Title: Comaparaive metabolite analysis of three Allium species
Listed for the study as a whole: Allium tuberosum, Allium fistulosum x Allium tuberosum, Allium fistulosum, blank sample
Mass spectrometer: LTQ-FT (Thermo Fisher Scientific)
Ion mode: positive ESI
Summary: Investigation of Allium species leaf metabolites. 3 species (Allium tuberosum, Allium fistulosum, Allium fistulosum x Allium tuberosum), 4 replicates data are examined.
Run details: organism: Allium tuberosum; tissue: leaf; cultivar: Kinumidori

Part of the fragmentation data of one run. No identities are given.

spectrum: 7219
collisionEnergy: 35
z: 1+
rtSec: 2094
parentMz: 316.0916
x: [298.288, 280.207, 260.992, 272.937, 274.973, 268.323, 243.277, 260.026, 270.088, 307.243, 295.704, 226.220, 251.241, 255.304]
RelativeIntensity: [100, 44, 42, 25, 25, 23, 19, 19, 17, 17, 13, 10, 10, 9]

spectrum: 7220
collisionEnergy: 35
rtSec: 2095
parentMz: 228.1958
x: [193.144, 211.185, 175.143, 151.191, 95.041, 109.131]
RelativeIntensity: [100, 63, 57, 5, 5, 4]

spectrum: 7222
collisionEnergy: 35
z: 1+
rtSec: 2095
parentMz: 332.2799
x: [314.187, 296.276, 268.260]
RelativeIntensity: [100, 28, 12]

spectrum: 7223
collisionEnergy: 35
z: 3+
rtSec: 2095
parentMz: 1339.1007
x: [1625.568, 1476.709, 1624.878, 765.158, 1403.259, 652.007, 1681.811, 1198.969, 653.230, 1353.565, 1121.780, 766.076, 489.329, 1044.311]
RelativeIntensity: [100, 74, 32, 13, 11, 11, 11, 9, 8, 8, 6, 5, 5, 4]

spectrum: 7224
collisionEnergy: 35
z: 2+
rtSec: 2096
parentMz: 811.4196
x: [736.543, 680.065, 788.118, 737.454, 1164.511, 1165.529, 666.038, 722.563, 681.054, 1065.531, 793.175, 801.848, 727.640, 1222.642]
RelativeIntensity: [100, 48, 18, 18, 17, 12, 11, 10, 9, 8, 7, 6, 5, 5]

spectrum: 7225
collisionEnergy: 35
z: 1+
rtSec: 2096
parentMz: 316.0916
x: [298.236, 280.292, 297.282, 279.245, 261.006, 306.824, 270.108, 268.209, 274.794, 243.251, 273.065, 262.836, 255.120, 232.778]
RelativeIntensity: [100, 46, 35, 25, 25, 22, 21, 18, 16, 15, 11, 10, 8, 8]

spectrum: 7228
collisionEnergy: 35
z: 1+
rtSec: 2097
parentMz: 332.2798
x: [314.227, 296.295, 268.274]
RelativeIntensity: [100, 33, 12]

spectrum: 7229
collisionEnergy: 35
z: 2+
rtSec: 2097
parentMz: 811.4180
x: [737.055, 736.322, 680.517, 679.875, 788.144, 1164.578, 666.011, 722.638, 1165.593, 1065.537, 1221.578, 793.583, 789.089, 1066.527]
RelativeIntensity: [100, 77, 43, 43, 26, 24, 19, 17, 15, 14, 11, 10, 8, 7]

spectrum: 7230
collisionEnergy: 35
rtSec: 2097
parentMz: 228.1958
x: [193.118, 211.156, 175.213, 210.224, 109.135, 95.124, 151.197]
RelativeIntensity: [100, 72, 58, 51, 5, 4, 4]

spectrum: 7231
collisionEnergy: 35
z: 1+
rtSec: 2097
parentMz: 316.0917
x: [298.300, 280.114, 297.334, 260.996, 279.188, 273.268, 299.195, 307.130, 293.160, 267.275, 291.039, 289.258, 275.100, 224.055]
RelativeIntensity: [100, 42, 42, 29, 17, 11, 10, 10, 9, 8, 8, 8, 7, 6]

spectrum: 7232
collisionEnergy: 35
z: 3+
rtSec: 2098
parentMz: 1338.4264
x: [1625.239, 1476.890, 1625.871, 651.944, 1476.124, 765.177, 1682.157, 653.331, 1576.725, 1044.380, 1403.957, 1403.053, 1626.940, 1981.365]
RelativeIntensity: [100, 70, 61, 19, 17, 15, 12, 9, 9, 8, 8, 7, 7, 6]

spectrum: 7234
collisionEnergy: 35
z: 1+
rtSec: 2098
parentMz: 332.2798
x: [314.217, 296.208, 268.233]
RelativeIntensity: [100, 32, 13]

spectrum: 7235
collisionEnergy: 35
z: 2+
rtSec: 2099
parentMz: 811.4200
x: [736.610, 680.104, 737.479, 1164.546, 787.878, 722.660, 788.569, 1165.538, 665.855, 666.523, 681.097, 1065.465, 801.618, 727.824]
RelativeIntensity: [100, 53, 22, 15, 11, 11, 11, 10, 8, 8, 7, 6, 6, 6]

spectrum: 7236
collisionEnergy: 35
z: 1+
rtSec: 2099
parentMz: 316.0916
x: [298.267, 261.053, 297.304, 280.067, 287.782, 273.013, 269.165, 274.711, 243.142, 268.270, 307.294, 279.238, 300.114, 133.131]
RelativeIntensity: [100, 30, 26, 20, 19, 19, 18, 18, 17, 15, 8, 7, 7, 7]

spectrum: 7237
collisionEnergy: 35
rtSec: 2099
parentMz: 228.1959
x: [193.148, 211.124, 175.142, 210.159, 151.192]
RelativeIntensity: [100, 71, 59, 49, 5]

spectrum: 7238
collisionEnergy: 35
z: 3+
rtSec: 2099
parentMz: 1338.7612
x: [1625.916, 1477.347, 1625.044, 1476.506, 1403.193, 489.121, 652.068, 1199.714, 765.239, 1616.931, 653.239, 1354.180, 1121.741, 1682.000]
RelativeIntensity: [100, 53, 44, 30, 25, 14, 13, 11, 11, 11, 11, 9, 9, 9]

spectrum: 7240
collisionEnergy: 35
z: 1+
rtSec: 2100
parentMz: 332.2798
x: [314.176, 296.263, 268.300]
RelativeIntensity: [100, 39, 13]

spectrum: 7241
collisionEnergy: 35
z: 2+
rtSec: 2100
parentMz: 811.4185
x: [736.616, 680.133, 788.216, 1164.587, 737.553, 1165.545, 793.215, 666.543, 1221.644, 722.361, 723.146, 665.724, 681.100, 1065.500]
RelativeIntensity: [100, 46, 24, 16, 15, 10, 9, 9, 9, 8, 7, 7, 7, 6]

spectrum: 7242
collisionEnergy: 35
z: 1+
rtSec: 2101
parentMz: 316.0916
x: [298.330, 297.367, 268.308, 280.323, 260.909, 288.281, 279.217, 176.860, 273.092, 267.157, 133.135, 283.320, 161.133, 309.045]
RelativeIntensity: [100, 83, 51, 48, 32, 21, 20, 18, 16, 15, 14, 13, 12, 11]

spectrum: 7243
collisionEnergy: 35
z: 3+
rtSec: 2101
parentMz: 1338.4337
x: [1625.472, 1476.686, 1624.853, 765.194, 651.985, 1402.982, 1121.662, 1044.091, 1626.636, 1681.668, 1199.061, 1308.455, 1682.303, 1113.756]
RelativeIntensity: [100, 82, 31, 12, 10, 9, 9, 8, 8, 7, 7, 5, 5, 5]

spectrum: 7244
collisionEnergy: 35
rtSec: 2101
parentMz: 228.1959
x: [193.134, 211.148, 175.129, 109.107]
RelativeIntensity: [100, 64, 60, 5]

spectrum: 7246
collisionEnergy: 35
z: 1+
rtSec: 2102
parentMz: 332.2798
x: [314.195, 296.258, 268.278]
RelativeIntensity: [100, 38, 16]

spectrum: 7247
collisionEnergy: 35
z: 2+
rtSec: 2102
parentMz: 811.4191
x: [736.361, 737.036, 680.103, 788.144, 1164.542, 722.722, 681.033, 1165.536, 1065.561, 665.863, 666.619, 793.675, 1221.593, 789.025]
RelativeIntensity: [100, 100, 93, 35, 31, 28, 23, 21, 15, 14, 14, 13, 10, 9]

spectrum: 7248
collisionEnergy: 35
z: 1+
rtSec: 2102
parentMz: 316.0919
x: [298.209, 260.971, 280.154, 271.720, 268.066, 275.155, 270.245, 273.061, 279.203, 151.061, 113.102, 133.169, 269.284, 288.079]
RelativeIntensity: [100, 39, 38, 15, 14, 13, 12, 9, 9, 9, 7, 7, 6, 6]

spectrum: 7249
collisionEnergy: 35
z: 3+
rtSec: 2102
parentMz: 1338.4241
x: [1476.990, 1625.993, 1625.192, 1122.078, 1682.509, 1477.698, 1353.776, 1403.331, 1153.060, 652.101, 1681.888, 1062.092, 1979.780, 1356.844]
RelativeIntensity: [100, 85, 66, 23, 21, 17, 15, 12, 9, 9, 9, 8, 8, 6]

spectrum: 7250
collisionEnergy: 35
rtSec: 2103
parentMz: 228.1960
x: [193.099, 211.138, 175.213, 210.226, 109.111, 95.130, 151.148, 97.067]
RelativeIntensity: [100, 75, 59, 55, 5, 5, 4, 4]

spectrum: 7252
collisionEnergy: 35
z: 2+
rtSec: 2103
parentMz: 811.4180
x: [736.639, 680.076, 737.517, 1164.560, 788.176, 722.740, 666.092, 681.011, 793.223, 1165.569, 1065.463, 801.695, 1221.596, 1222.632]
RelativeIntensity: [100, 51, 26, 18, 18, 16, 11, 10, 10, 9, 8, 7, 7, 6]

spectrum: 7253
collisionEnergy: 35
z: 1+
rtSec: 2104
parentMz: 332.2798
x: [314.260, 296.218, 268.214]
RelativeIntensity: [100, 35, 15]

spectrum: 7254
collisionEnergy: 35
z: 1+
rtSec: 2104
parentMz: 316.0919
x: [260.927, 280.270, 273.002, 270.096, 252.089, 307.276, 151.031, 257.270, 224.161, 123.104, 283.231, 194.239, 242.217, 301.131]
RelativeIntensity: [100, 86, 37, 33, 31, 27, 25, 25, 24, 22, 22, 21, 21, 20]

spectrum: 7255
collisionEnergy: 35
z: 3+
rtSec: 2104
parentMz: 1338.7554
x: [1625.418, 1476.652, 1477.400, 1626.069, 1354.012, 1084.054, 765.181, 652.229, 1533.509, 1626.938, 1478.139, 1122.188, 1763.806, 1469.790]
RelativeIntensity: [100, 95, 83, 76, 35, 23, 21, 20, 20, 19, 16, 9, 9, 9]

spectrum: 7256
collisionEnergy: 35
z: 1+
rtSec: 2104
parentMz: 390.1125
x: [372.380, 371.410, 307.948, 344.154, 374.906, 375.973, 361.401, 354.380, 346.262, 370.367, 164.147, 298.237, 364.685, 318.372]
RelativeIntensity: [100, 61, 45, 43, 33, 25, 25, 18, 17, 16, 16, 15, 14, 13]

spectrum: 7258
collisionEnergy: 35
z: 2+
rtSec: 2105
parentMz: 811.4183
x: [736.595, 680.128, 737.591, 1164.525, 722.633, 666.087, 1165.533, 788.662, 787.837, 681.071, 1065.496, 1221.609, 793.319, 727.719]
RelativeIntensity: [100, 46, 21, 18, 16, 13, 11, 11, 9, 9, 8, 6, 5, 5]

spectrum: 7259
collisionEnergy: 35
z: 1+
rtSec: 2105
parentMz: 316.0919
x: [298.224, 261.019, 280.218, 307.257, 275.064, 299.047, 242.804, 279.132, 270.909, 273.224, 133.010, 288.297, 282.966, 272.154]
RelativeIntensity: [100, 41, 28, 15, 15, 15, 14, 12, 12, 10, 10, 8, 8, 8]

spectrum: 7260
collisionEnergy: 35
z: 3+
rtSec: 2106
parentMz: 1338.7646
x: [1625.408, 1476.639, 1477.395, 1626.150, 765.155, 1403.110, 1763.075, 1044.307, 1682.037, 1353.828, 1199.244, 651.846, 1446.298, 1532.670]
RelativeIntensity: [100, 57, 26, 15, 11, 10, 9, 8, 8, 7, 6, 6, 6, 6]

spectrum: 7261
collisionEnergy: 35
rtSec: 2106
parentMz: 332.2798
x: [314.219, 296.246]
RelativeIntensity: [100, 36]

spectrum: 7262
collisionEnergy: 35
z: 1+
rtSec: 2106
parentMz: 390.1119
x: [372.226, 307.994, 374.889, 344.220, 321.918, 371.404, 345.939, 332.340, 298.185, 343.261, 349.239, 328.660, 376.087, 145.148]
RelativeIntensity: [100, 79, 60, 56, 55, 53, 28, 26, 23, 21, 20, 20, 17, 16]

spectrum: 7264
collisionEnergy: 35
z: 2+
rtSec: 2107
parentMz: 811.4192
x: [736.381, 737.065, 680.561, 679.855, 788.111, 1164.638, 666.010, 723.126, 1165.616, 801.743, 793.585, 1221.583, 1065.496, 722.413]
RelativeIntensity: [100, 89, 42, 42, 31, 26, 19, 14, 14, 10, 10, 10, 9, 9]

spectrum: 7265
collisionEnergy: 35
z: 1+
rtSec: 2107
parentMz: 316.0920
x: [298.130, 261.090, 280.190, 273.024, 279.101, 267.840, 274.956, 308.222, 270.149, 288.150, 132.932, 301.018, 255.272, 202.974]
RelativeIntensity: [100, 44, 31, 21, 18, 17, 17, 17, 16, 15, 14, 14, 14, 10]

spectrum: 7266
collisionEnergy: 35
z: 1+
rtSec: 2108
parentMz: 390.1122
x: [371.294, 372.265, 308.091, 380.869, 376.062, 343.306, 334.894, 374.964, 310.331, 344.267, 297.986, 322.035, 306.195, 325.013]
RelativeIntensity: [100, 100, 89, 49, 49, 37, 35, 35, 29, 29, 28, 25, 23, 23]

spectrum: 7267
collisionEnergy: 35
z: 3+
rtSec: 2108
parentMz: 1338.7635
x: [1625.240, 1625.843, 1477.187, 1308.355, 1403.937, 1354.401, 1199.543, 1476.405, 1627.093, 1982.289, 651.969, 1285.843, 488.924, 765.145]
RelativeIntensity: [100, 96, 53, 28, 25, 21, 20, 18, 14, 12, 11, 11, 10, 9]

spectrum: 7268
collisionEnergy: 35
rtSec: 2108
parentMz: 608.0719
x: [590.019, 441.975, 395.185, 426.982, 592.106, 367.787, 576.047, 349.986, 589.346, 352.982, 561.013, 396.220, 516.040, 577.041]
RelativeIntensity: [100, 84, 40, 25, 23, 14, 13, 11, 9, 9, 9, 8, 6, 6]

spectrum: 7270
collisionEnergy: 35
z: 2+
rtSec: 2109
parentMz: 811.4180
x: [736.629, 680.148, 788.128, 1164.569, 737.683, 722.669, 666.056, 1165.520, 681.090, 801.671, 1065.494, 793.155, 1221.632, 788.954]
RelativeIntensity: [100, 54, 20, 18, 18, 16, 13, 10, 9, 8, 8, 7, 7, 5]

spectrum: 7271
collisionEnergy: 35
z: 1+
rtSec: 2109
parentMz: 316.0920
x: [298.079, 280.312, 261.029, 295.042, 275.050, 272.876, 299.333, 296.340, 224.183, 269.260, 151.136, 308.027, 231.206, 105.913]
RelativeIntensity: [100, 20, 19, 18, 16, 16, 9, 9, 8, 7, 6, 5, 5, 5]

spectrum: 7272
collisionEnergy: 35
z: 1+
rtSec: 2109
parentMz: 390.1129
x: [372.307, 371.160, 308.060, 322.102, 373.441, 334.273, 346.008, 292.176, 344.142, 353.663, 376.095, 348.866, 370.326, 361.321]
RelativeIntensity: [100, 62, 59, 55, 53, 39, 37, 30, 29, 27, 27, 21, 21, 19]

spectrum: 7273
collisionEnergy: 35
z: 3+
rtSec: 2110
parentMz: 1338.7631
x: [1624.882, 1682.810, 1625.796, 990.718, 1121.596, 1845.717, 1476.110, 1208.697, 1477.595, 1631.774, 1044.373, 1077.698, 931.156, 651.790]
RelativeIntensity: [100, 59, 45, 32, 31, 26, 25, 24, 21, 19, 17, 15, 15, 15]

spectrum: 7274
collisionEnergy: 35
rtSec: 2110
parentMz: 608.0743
x: [590.004, 441.938, 395.229, 592.159, 427.011, 575.874, 367.803, 396.221, 353.054, 349.951, 561.044, 515.972, 591.526, 577.040]
RelativeIntensity: [100, 73, 47, 21, 18, 15, 12, 11, 9, 9, 8, 7, 6, 5]

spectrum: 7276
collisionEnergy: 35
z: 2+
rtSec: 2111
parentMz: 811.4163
x: [736.620, 680.152, 1164.574, 737.550, 788.587, 1165.553, 787.865, 1065.448, 681.048, 722.461, 666.417, 793.609, 1221.634, 665.799]
RelativeIntensity: [100, 48, 18, 15, 12, 10, 9, 8, 7, 7, 6, 6, 6, 6]

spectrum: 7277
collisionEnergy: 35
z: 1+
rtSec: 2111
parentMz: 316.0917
x: [261.014, 298.292, 280.303, 273.145, 297.282, 288.077, 301.031, 300.190, 224.143, 239.126, 256.269, 133.103, 274.108, 279.220]
RelativeIntensity: [100, 64, 46, 23, 22, 20, 12, 11, 10, 9, 9, 9, 8, 8]

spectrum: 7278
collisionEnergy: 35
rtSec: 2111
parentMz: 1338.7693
x: [1108.453, 465.063]
RelativeIntensity: [100, 82]

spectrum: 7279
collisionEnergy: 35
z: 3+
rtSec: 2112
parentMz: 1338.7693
x: [1625.205, 1476.314, 1477.252, 1639.385, 652.042, 1682.320]
RelativeIntensity: [100, 53, 31, 20, 17, 7]

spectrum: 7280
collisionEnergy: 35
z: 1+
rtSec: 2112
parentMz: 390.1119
x: [374.853, 372.406, 371.409, 344.334, 375.950, 321.972, 308.013, 281.897, 333.079, 381.242, 362.155, 297.686, 164.003, 327.196]
RelativeIntensity: [100, 98, 65, 55, 42, 38, 36, 32, 29, 28, 25, 25, 23, 21]

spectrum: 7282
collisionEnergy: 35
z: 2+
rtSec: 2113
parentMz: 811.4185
x: [736.631, 680.102, 737.527, 1164.580, 787.909, 788.571, 1165.601, 681.036, 723.075, 665.814, 793.186, 1065.547, 1221.621, 722.351]
RelativeIntensity: [100, 45, 15, 14, 12, 11, 10, 10, 9, 8, 7, 7, 7, 6]

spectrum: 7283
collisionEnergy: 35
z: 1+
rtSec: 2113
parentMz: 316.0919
x: [298.259, 261.084, 273.121, 257.227, 287.720, 231.148, 280.316, 299.274, 269.240, 302.199, 301.119, 284.288, 274.940, 232.102]
RelativeIntensity: [100, 59, 29, 29, 18, 18, 16, 16, 14, 14, 12, 10, 9, 8]

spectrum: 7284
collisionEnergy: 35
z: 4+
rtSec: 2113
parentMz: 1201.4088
x: [1465.787, 1387.496, 1255.563, 1459.533, 1249.458, 1748.471, 1243.456, 1436.408, 1416.631, 1162.749, 1381.759, 1168.630, 1040.433, 1183.621]
RelativeIntensity: [100, 54, 39, 35, 30, 25, 21, 20, 19, 18, 18, 15, 14, 13]

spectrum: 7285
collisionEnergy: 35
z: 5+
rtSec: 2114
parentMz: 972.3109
x: [1296.819, 1463.072, 1369.925, 1295.987, 1167.499, 1464.038, 1132.478, 1370.863, 1168.248, 1112.773, 1197.106, 1131.841, 707.297, 1108.586]
RelativeIntensity: [100, 92, 71, 61, 55, 54, 48, 47, 46, 44, 43, 43, 42, 42]

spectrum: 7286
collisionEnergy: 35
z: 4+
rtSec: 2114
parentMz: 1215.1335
x: [1776.030, 1463.381, 1775.121, 1462.569, 1370.088, 1296.140, 1520.216, 1620.511, 1570.253, 1296.834, 1483.375, 1621.218, 1453.789, 1167.248]
RelativeIntensity: [100, 80, 78, 41, 34, 29, 26, 25, 24, 23, 22, 21, 20, 18]

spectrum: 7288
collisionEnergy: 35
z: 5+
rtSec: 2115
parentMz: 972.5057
x: [1296.968, 1132.364, 1369.769, 1462.722, 1296.046, 1112.870, 1168.323, 707.214, 595.471, 1463.416, 1196.821, 1108.392, 1167.512, 639.155]
RelativeIntensity: [100, 96, 79, 78, 78, 68, 50, 46, 45, 42, 42, 40, 40, 39]

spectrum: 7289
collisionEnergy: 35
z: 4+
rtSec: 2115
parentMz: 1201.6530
x: [1465.218, 1255.137, 1387.127, 1459.275, 1456.276, 1452.992, 1543.065, 1882.588, 1040.694, 1326.778, 1416.334, 1165.704, 1455.074, 1023.460]
RelativeIntensity: [100, 52, 37, 30, 24, 15, 15, 14, 12, 12, 11, 11, 10, 9]

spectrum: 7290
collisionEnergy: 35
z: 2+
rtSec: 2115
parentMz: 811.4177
x: [736.585, 680.056, 737.540, 1164.545, 666.117, 788.577, 723.094, 1165.584, 787.851, 793.261, 680.906, 801.756, 722.323, 1222.636]
RelativeIntensity: [100, 46, 19, 13, 11, 10, 10, 9, 9, 7, 7, 6, 6, 6]

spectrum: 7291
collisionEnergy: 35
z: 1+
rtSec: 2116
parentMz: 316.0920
x: [298.243, 297.243, 280.351, 261.098, 307.302, 278.944, 273.028, 287.967, 275.026, 283.181, 151.147, 274.151, 302.368, 265.065]
RelativeIntensity: [100, 60, 38, 29, 29, 21, 20, 14, 13, 13, 13, 12, 10, 8]

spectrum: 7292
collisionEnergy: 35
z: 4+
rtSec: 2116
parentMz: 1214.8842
x: [1775.133, 1775.990, 1462.860, 1370.056, 1621.191, 1519.535, 1766.075, 1570.179, 1463.818, 1167.341, 1168.464, 1295.893, 1453.700, 1360.986]
RelativeIntensity: [100, 76, 60, 34, 25, 24, 24, 23, 22, 22, 21, 18, 18, 17]

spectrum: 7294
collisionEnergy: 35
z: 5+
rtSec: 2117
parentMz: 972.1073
x: [1132.313, 1296.054, 1296.860, 1369.976, 1463.325, 1167.852, 1112.940, 753.076, 901.410, 707.574, 654.977, 1196.893, 639.055, 1370.780]
RelativeIntensity: [100, 98, 98, 97, 90, 76, 52, 34, 32, 32, 30, 29, 29, 28]

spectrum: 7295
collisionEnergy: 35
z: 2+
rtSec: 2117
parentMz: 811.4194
x: [736.614, 680.127, 737.503, 788.091, 1164.549, 722.597, 666.084, 1165.533, 681.078, 1221.602, 1065.531, 793.640, 1066.507]
RelativeIntensity: [100, 42, 19, 18, 15, 12, 11, 9, 8, 8, 7, 6, 4]

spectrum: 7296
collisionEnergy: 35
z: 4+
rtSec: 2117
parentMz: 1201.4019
x: [1465.326, 1255.088, 1387.241, 1459.295, 1040.391, 1416.357, 1168.567, 1349.599, 1748.281, 1022.577, 1249.160, 1187.266, 1882.852, 1381.408]
RelativeIntensity: [100, 57, 48, 47, 35, 23, 15, 14, 13, 11, 10, 8, 6, 6]

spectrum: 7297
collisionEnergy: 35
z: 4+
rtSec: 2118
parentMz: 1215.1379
x: [1775.118, 1462.916, 1620.343, 1774.426, 1765.803, 1519.353, 1462.116, 1369.914, 1308.704, 1569.613, 1477.249, 1295.605, 1454.053, 1183.564]
RelativeIntensity: [100, 93, 52, 47, 40, 39, 32, 31, 26, 25, 23, 21, 20, 20]

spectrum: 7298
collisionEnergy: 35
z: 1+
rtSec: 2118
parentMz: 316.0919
x: [261.003, 298.199, 297.222, 308.228, 273.025, 274.310, 300.976, 279.038, 246.236, 298.815, 250.110, 242.132, 229.076, 120.092]
RelativeIntensity: [100, 53, 34, 29, 26, 24, 24, 21, 18, 18, 18, 16, 15, 15]

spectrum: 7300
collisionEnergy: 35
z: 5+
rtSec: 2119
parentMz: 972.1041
x: [1463.189, 1296.741, 1369.957, 1296.046, 1132.525, 1370.863, 1168.255, 1167.530, 1108.363, 1112.753, 1131.857, 901.635, 1184.524, 638.981]
RelativeIntensity: [100, 90, 84, 75, 61, 51, 49, 48, 43, 41, 40, 34, 32, 29]

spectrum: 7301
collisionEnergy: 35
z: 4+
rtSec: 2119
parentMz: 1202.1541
x: [1465.307, 1255.155, 1459.290, 1387.194, 1416.286, 1040.415, 1249.144, 1349.336, 1168.535, 1022.406, 1748.843, 1882.273, 410.246, 1350.427]
RelativeIntensity: [100, 77, 45, 37, 25, 22, 19, 13, 12, 9, 8, 8, 6, 6]

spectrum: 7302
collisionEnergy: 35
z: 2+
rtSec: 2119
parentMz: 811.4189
x: [736.589, 679.900, 680.613, 1164.595, 737.547, 722.617, 666.076, 788.562, 1165.584, 787.808, 793.146, 1065.523, 1221.562, 727.851]
RelativeIntensity: [100, 28, 28, 16, 14, 12, 12, 11, 10, 8, 7, 6, 5, 5]

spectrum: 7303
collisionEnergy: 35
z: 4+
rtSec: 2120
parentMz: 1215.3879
x: [1775.105, 1463.461, 1462.674, 1775.945, 1519.211, 1183.798, 1454.038, 1519.948, 1620.359, 1766.138, 636.996, 1093.864, 1370.118, 1569.889]
RelativeIntensity: [100, 71, 55, 44, 44, 42, 42, 38, 38, 33, 32, 28, 27, 25]

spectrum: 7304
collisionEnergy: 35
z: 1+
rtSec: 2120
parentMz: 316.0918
x: [297.277, 298.135, 261.123, 272.949, 288.144, 260.308, 272.153, 283.212, 133.028, 250.107, 299.823, 269.046, 275.323, 280.049]
RelativeIntensity: [100, 87, 82, 67, 45, 42, 27, 25, 25, 23, 22, 19, 18, 18]

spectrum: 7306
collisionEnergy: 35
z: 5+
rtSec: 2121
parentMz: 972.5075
x: [1369.859, 1463.421, 1296.698, 1296.062, 1112.726, 1167.888, 1131.907, 1108.530, 1462.630, 595.414, 901.758, 1132.704, 707.094, 639.022]
RelativeIntensity: [100, 97, 95, 85, 79, 74, 70, 70, 65, 64, 57, 48, 46, 45]

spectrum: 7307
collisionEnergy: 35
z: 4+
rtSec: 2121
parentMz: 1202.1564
x: [1465.317, 1255.268, 1459.290, 1349.499, 1387.413, 1040.290, 1381.329, 1386.803, 1416.406, 1453.399, 1249.205, 1240.260, 1160.240, 1748.228]
RelativeIntensity: [100, 55, 45, 33, 24, 22, 15, 14, 13, 13, 12, 11, 11, 10]

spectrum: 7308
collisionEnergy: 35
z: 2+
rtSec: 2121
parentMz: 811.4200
x: [736.597, 680.093, 737.477, 1164.581, 788.123, 666.090, 722.387, 681.001, 1165.496, 1065.582, 1221.589, 723.154, 793.222, 801.803]
RelativeIntensity: [100, 42, 17, 15, 14, 12, 9, 9, 8, 7, 7, 7, 6, 5]

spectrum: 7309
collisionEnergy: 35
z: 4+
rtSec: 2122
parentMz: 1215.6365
x: [1776.056, 1775.410, 1463.477, 1462.672, 1774.795, 1620.651, 1296.442, 1519.583, 1570.611, 1483.947, 1370.443, 1621.532, 1767.067, 1167.789]
RelativeIntensity: [100, 77, 72, 57, 56, 46, 34, 23, 22, 22, 20, 20, 20, 20]

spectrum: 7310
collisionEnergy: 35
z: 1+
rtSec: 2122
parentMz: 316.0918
x: [298.265, 261.114, 272.797, 280.337, 151.081, 302.268, 270.969, 288.334, 307.336, 225.776, 300.269, 151.879, 291.216, 233.217]
RelativeIntensity: [100, 36, 24, 16, 14, 13, 10, 9, 9, 9, 9, 8, 8, 7]

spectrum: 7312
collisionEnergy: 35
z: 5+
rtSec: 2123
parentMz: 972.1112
x: [1296.811, 1370.372, 1463.422, 1132.349, 1112.995, 1296.108, 707.221, 1369.508, 1168.330, 1167.500, 595.481, 639.263, 753.309, 1196.889]
RelativeIntensity: [100, 80, 79, 68, 45, 45, 35, 34, 32, 31, 31, 31, 28, 28]

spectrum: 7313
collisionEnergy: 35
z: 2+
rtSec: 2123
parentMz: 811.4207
x: [736.624, 680.069, 1164.574, 737.620, 722.680, 787.842, 681.024, 788.633, 1165.591, 666.057, 1065.505, 801.740, 1221.568, 793.201]
RelativeIntensity: [100, 42, 16, 15, 14, 11, 10, 10, 10, 9, 9, 8, 6, 6]

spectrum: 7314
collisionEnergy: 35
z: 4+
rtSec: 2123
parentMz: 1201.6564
x: [1465.248, 1459.500, 1387.362, 1349.488, 1040.547, 1255.453, 1022.538, 1248.878, 1645.920, 1748.689, 1187.371, 636.690, 1325.848, 1992.455]
RelativeIntensity: [100, 56, 36, 34, 28, 26, 19, 17, 15, 14, 13, 13, 12, 11]

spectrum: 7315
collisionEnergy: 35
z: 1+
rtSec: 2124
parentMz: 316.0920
x: [298.297, 280.277, 260.887, 256.301, 275.033, 273.341, 133.137, 151.024, 252.214, 134.058, 250.102, 274.041, 279.173, 283.236]
RelativeIntensity: [100, 40, 39, 29, 21, 15, 13, 11, 10, 10, 10, 9, 9, 8]

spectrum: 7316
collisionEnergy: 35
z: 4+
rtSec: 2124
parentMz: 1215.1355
x: [1775.362, 1776.178, 1463.090, 1774.698, 1620.567, 1463.827, 1369.852, 1569.970, 1766.196, 1296.323, 1519.603, 1167.562, 1183.649, 1308.673]
RelativeIntensity: [100, 87, 87, 42, 40, 39, 34, 31, 26, 26, 23, 22, 21, 20]

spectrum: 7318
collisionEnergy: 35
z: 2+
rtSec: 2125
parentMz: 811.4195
x: [736.577, 680.109, 788.156, 737.472, 1164.559, 681.044, 722.614, 793.162, 666.517, 1165.526, 1065.564, 801.732, 665.840, 1221.583]
RelativeIntensity: [100, 52, 19, 17, 16, 12, 12, 9, 8, 8, 8, 7, 7, 6]

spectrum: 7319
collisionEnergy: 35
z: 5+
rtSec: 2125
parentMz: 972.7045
x: [1296.345, 1132.312, 1463.033, 1369.830, 1297.171, 949.292, 707.260, 1370.781, 1463.823, 1108.493, 1167.649, 1168.428, 639.139, 1113.239]
RelativeIntensity: [100, 70, 59, 54, 48, 44, 41, 36, 35, 32, 30, 28, 27, 26]

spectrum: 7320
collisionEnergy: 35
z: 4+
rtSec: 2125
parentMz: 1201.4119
x: [1465.385, 1255.167, 1040.335, 1381.415, 655.271, 892.741, 1022.425, 1775.008, 739.542, 1249.602, 678.270, 1140.187, 1748.733, 618.530]
RelativeIntensity: [100, 91, 46, 38, 34, 33, 20, 18, 17, 17, 16, 15, 15, 15]

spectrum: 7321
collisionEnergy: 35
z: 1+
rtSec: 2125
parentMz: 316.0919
x: [298.359, 261.079, 280.188, 272.940, 150.975, 274.994, 293.103, 284.021, 307.235, 287.801, 279.050, 186.975, 286.111, 148.083]
RelativeIntensity: [100, 98, 49, 40, 32, 29, 21, 19, 16, 15, 11, 11, 11, 10]

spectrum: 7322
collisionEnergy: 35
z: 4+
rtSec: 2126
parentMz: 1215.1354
x: [1774.754, 1462.449, 1775.468, 1463.227, 1167.988, 1183.828, 1620.258, 1677.137, 1765.751, 1453.458, 1308.405, 544.037, 1369.687, 1295.582]
RelativeIntensity: [100, 68, 65, 36, 32, 26, 24, 24, 23, 21, 19, 19, 17, 16]

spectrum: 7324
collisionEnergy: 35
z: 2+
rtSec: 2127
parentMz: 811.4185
x: [736.255, 737.040, 679.846, 680.580, 788.104, 1164.577, 722.653, 1165.562, 665.837, 801.766, 666.600, 1221.701, 793.211, 1065.508]
RelativeIntensity: [100, 100, 53, 47, 29, 28, 21, 15, 13, 13, 12, 11, 10, 10]

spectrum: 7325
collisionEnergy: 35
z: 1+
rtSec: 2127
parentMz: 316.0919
x: [298.237, 260.977, 280.283, 274.945, 278.949, 256.239, 288.289, 292.865, 199.168, 286.774, 214.044, 306.918, 224.256, 270.120]
RelativeIntensity: [100, 50, 27, 25, 21, 20, 11, 10, 9, 9, 8, 8, 7, 7]

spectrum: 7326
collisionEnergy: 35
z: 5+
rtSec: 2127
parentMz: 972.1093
x: [1296.812, 1369.900, 1463.002, 1296.005, 1463.918, 595.499, 1112.922, 1167.792, 1131.893, 1132.532, 1267.969, 601.395, 707.259, 1108.545]
RelativeIntensity: [100, 95, 71, 59, 41, 41, 40, 40, 37, 35, 35, 33, 32, 32]

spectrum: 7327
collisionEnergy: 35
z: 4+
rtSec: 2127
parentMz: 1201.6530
x: [1748.707, 1022.540, 1168.333, 1441.464, 1184.209, 599.102, 1144.383, 698.061, 1196.575, 877.479, 1436.149, 1343.468, 645.646, 1045.034]
RelativeIntensity: [100, 90, 59, 55, 54, 54, 51, 47, 44, 44, 43, 42, 39, 38]

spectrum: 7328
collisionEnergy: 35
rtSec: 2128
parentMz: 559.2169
x: [471.762, 462.531, 547.071, 503.412, 465.822, 509.386, 546.378, 543.327, 537.492]
RelativeIntensity: [100, 69, 20, 15, 12, 9, 7, 5, 4]
